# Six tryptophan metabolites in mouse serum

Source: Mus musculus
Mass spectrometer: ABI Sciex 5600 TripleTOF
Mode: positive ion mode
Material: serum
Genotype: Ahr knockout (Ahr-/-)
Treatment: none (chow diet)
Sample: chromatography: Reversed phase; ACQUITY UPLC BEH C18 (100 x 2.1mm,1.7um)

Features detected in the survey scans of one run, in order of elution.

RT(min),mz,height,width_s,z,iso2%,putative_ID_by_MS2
1.64,302.1209,1.6e3,10,-,-,
1.64,104.0527,1.5e3,10,-,-,
1.69,153.0405,3.1e4,8,-,-,
1.69,280.1391,2.4e4,8,1,-,
1.69,262.1288,1.5e4,8,-,-,
1.69,278.5722,8.4e3,10,2,-,
1.69,556.1367,5.0e3,13,-,-,
1.69,636.1450,1.6e3,16,-,-,
1.73,307.0837,6.9e4,10,-,-,
1.73,130.0497,5.6e3,10,-,-,
1.77,344.1347,1.9e4,8,1,-,
1.77,326.1243,5.9e3,8,-,-,
1.77,366.1166,2.0e3,8,-,-,
1.82,388.1098,5.6e3,8,-,-,
1.86,248.1498,1.5e4,13,1,-,
1.86,407.9992,1.5e4,8,-,-,
1.86,101.0232,5.6e3,8,-,-,
1.86,141.0155,2.4e3,8,-,-,
1.90,289.9727,2.0e3,8,-,-,
2.12,322.1086,1.8e3,8,-,-,
2.20,132.1020,2.6e4,10,1,-,
2.20,86.0963,1.4e4,10,1,-,
2.20,268.1051,8.6e3,10,-,-,
2.25,306.0804,2.5e3,10,-,-,
2.33,137.0458,6.4e3,10,1,-,
2.33,291.0707,5.0e3,10,1,2,
2.42,153.0656,2.0e3,13,1,-,
2.46,132.1019,3.2e4,10,1,1,C6H14NO2+
2.46,86.0964,1.1e4,13,1,-,
2.59,160.0761,3.3e4,10,1,-,
2.59,177.1025,3.6e3,10,1,-,
2.76,294.1555,4.4e4,8,-,-,
2.76,218.1389,3.9e4,8,-,-,
2.81,276.1447,2.1e4,8,-,-,
2.81,316.1372,4.1e3,8,-,-,
2.98,127.0501,6.8e3,18,-,-,
3.07,166.0857,7.4e4,8,-,-,
3.07,120.0801,6.0e4,8,-,-,
3.07,149.0596,3.6e3,8,-,-,
3.20,328.1397,1.8e4,8,1,-,
3.20,310.1287,7.9e3,8,-,-,
3.41,217.1051,1.9e4,10,1,-,
3.41,195.1228,2.0e3,13,-,-,
3.41,279.1346,1.5e3,13,-,-,
3.50,187.0935,1.8e3,10,-,-,
3.58,232.1545,4.1e4,8,1,1,
3.63,367.1505,3.0e4,8,1,-,
3.67,205.0974,1.2e5,8,1,-,
3.67,146.0599,8.3e3,13,-,-,
3.67,159.0917,8.0e3,10,-,-,
3.67,130.0650,1.9e3,10,-,-,
3.71,188.0705,1.2e5,8,-,-,
3.97,284.2075,2.9e3,10,-,-,
4.15,195.0817,9.4e3,8,-,-,
4.15,261.1455,8.5e3,8,-,-,
4.19,227.0895,2.6e4,8,1,-,
4.19,169.0862,8.4e3,10,-,-,
4.19,151.0757,5.1e3,8,-,-,
4.19,123.0803,4.2e3,10,1,-,
4.19,231.1209,4.2e3,8,1,-,
4.19,187.0965,2.5e3,16,-,-,
4.32,213.0737,2.8e3,13,-,-,
4.32,173.0807,1.7e3,13,-,-,
4.49,319.1362,1.8e3,8,-,-,
4.49,283.1760,1.8e3,10,-,-,
4.53,332.0743,2.3e3,8,-,-,
4.58,246.1700,6.1e3,8,1,-,
4.75,275.1466,7.9e3,10,1,-,
4.79,289.1261,2.1e3,8,-,-,
5.05,245.1363,1.8e3,13,1,-,
5.10,209.0788,1.6e3,8,-,-,
5.18,227.0893,9.4e3,8,-,-,
5.18,187.0965,5.5e3,8,-,-,
5.22,319.1729,7.6e3,10,1,-,
5.31,333.1522,1.9e3,8,-,-,
5.35,227.0893,3.8e3,10,-,-,
5.35,187.0966,2.3e3,8,-,-,
5.48,209.0786,2.6e4,13,-,-,
5.48,123.0802,3.3e3,10,1,-,
5.48,169.0855,2.0e3,13,-,-,
5.48,271.1155,1.9e3,13,-,-,
5.48,141.0907,1.8e3,13,-,-,
5.48,231.1229,1.5e3,8,-,-,
5.48,258.0191,1.4e3,16,-,-,
5.57,289.1624,3.4e3,10,1,-,
5.61,285.1309,1.2e4,10,1,-,
5.61,227.1275,4.6e3,13,1,-,
5.61,245.1377,2.4e3,13,1,-,
5.66,363.1991,4.3e3,10,-,-,
5.70,820.8666,9.4e4,8,2,-,
5.70,547.5810,3.3e4,8,-,-,
5.70,554.9082,1.4e4,8,-,-,
5.70,565.5529,1.1e4,8,3,-,
5.70,555.5755,6.1e3,8,-,-,
5.70,822.8723,5.5e3,8,-,-,
5.70,847.3238,4.4e3,8,1,-,
5.70,560.2298,3.3e3,8,3,-,
5.70,424.6673,2.9e3,8,-,-,
5.70,420.6763,1.9e3,8,-,-,
5.74,377.1781,1.5e3,16,-,-,
5.83,770.3438,1.8e4,8,-,-,
5.83,514.2316,3.3e3,8,-,-,
5.87,253.1049,2.3e3,10,-,-,
5.96,307.0793,2.3e3,10,-,-,
6.00,197.0783,3.0e3,10,-,-,
6.00,157.0858,1.4e3,10,-,-,
6.05,333.1882,3.3e3,10,1,-,
6.09,407.2249,5.3e3,10,-,-,
6.26,241.1049,1.4e4,10,1,-,
6.26,201.1123,9.1e3,10,1,-,
6.26,447.0914,4.0e3,8,-,-,
6.35,260.1859,7.9e3,16,-,-,
6.39,206.0811,3.2e3,16,-,-,
6.43,241.1046,6.0e3,10,-,-,
6.43,201.1123,3.6e3,23,-,-,
6.43,255.1201,1.4e3,10,-,-,
6.48,451.2499,3.9e3,10,-,-,
6.48,377.2145,3.1e3,16,1,-,
6.65,241.1050,2.7e4,8,1,-,
6.65,313.0611,2.3e3,10,-,-,
6.74,285.1310,1.4e3,18,-,-,
6.82,495.2774,3.2e3,8,-,-,
6.82,223.0948,2.0e3,8,-,-,
6.87,421.2403,3.0e3,16,1,-,
6.95,109.1010,2.7e3,8,-,-,
6.95,167.1042,2.2e3,8,-,-,
7.04,267.1205,2.3e3,10,-,-,
7.08,539.3044,1.4e3,10,-,-,
7.21,465.2672,2.6e3,13,1,-,
7.30,391.2303,1.5e3,18,-,-,
7.30,130.0650,1.4e3,8,-,-,
7.34,171.1016,4.1e4,8,-,-,
7.34,125.0959,2.4e4,8,-,-,
7.34,283.0504,4.9e3,8,-,-,
7.34,143.1063,3.6e3,8,-,-,
7.34,153.0911,3.5e3,8,-,-,
7.34,321.1312,1.8e3,16,-,-,
7.43,267.1198,1.5e3,16,-,-,
7.47,313.1615,4.9e3,13,-,-,
7.47,311.1457,2.2e3,10,-,-,
7.47,509.2918,2.0e3,13,-,-,
7.56,255.1201,5.2e4,10,1,2,
7.56,215.1275,1.8e4,16,1,-,
7.56,185.1143,8.7e3,10,-,-,
7.56,233.1381,6.3e3,10,-,-,
7.56,327.0763,3.1e3,10,1,-,
7.56,277.1027,2.2e3,10,-,-,
7.56,278.1956,1.6e3,8,-,-,
7.60,435.2557,2.2e3,13,1,-,
7.69,313.1631,1.2e4,10,1,-,
7.69,273.1701,7.0e3,16,-,-,
7.77,977.2427,1.1e4,8,2,-,
7.81,977.4942,1.1e4,8,-,-,
7.81,977.9964,4.7e3,10,-,-,
7.81,982.9898,4.5e3,8,-,-,
7.81,982.7380,4.4e3,8,2,-,
7.90,479.2821,1.7e3,13,1,-,
7.99,54.0086,7.1e3,518,-,-,
8.03,466.2621,4.4e3,10,1,8,
8.03,484.2727,2.9e3,10,1,-,
8.03,524.2653,2.2e3,10,1,-,
8.07,502.2837,2.1e3,13,1,-,
8.16,311.1473,2.5e3,8,-,-,
8.16,523.3099,1.4e3,13,1,-,
8.20,237.1104,4.3e3,16,-,-,
8.29,614.8388,5.3e3,8,2,-,
8.33,281.1368,2.0e3,10,1,-,
8.42,333.1454,2.2e3,16,-,-,
8.51,496.2728,3.8e3,10,1,-,
8.51,514.2830,2.7e3,13,-,-,
8.51,554.2770,1.8e3,10,1,-,
8.59,269.1365,1.7e5,10,1,2,
8.59,229.1437,1.5e5,8,1,2,
8.59,537.2655,2.3e4,16,1,-,
8.59,247.1542,1.9e4,10,1,-,
8.59,546.2136,1.8e4,13,1,13,
8.59,515.2823,8.6e3,13,1,-,
8.59,531.2478,6.3e3,13,1,-,
8.59,549.2210,4.0e3,13,-,-,
8.59,185.1171,3.5e3,10,-,-,
8.59,292.2124,3.4e3,18,1,-,
8.59,125.0956,3.1e3,8,-,-,
8.59,139.1108,1.5e3,13,-,-,
8.63,300.0666,6.9e3,18,1,-,
8.63,171.1015,6.5e3,8,-,-,
8.63,291.1185,4.6e3,18,1,-,
8.63,559.2474,3.3e3,16,1,-,
8.63,836.3279,2.9e3,13,-,-,
8.63,285.1042,2.1e3,23,-,-,
8.63,611.3632,1.5e3,10,1,-,
8.63,318.6536,1.4e3,13,-,-,
8.89,789.4290,2.6e3,10,-,-,
9.33,389.2691,2.9e3,10,1,-,
9.33,371.2584,2.4e3,10,1,-,
9.33,447.2711,1.5e3,23,-,-,
9.37,295.1520,3.1e3,10,1,-,
9.37,318.2287,1.7e3,10,-,-,
9.41,480.2780,5.6e4,16,1,8,
9.41,498.2883,3.1e4,13,1,9,
9.41,538.2808,2.3e4,16,1,11,
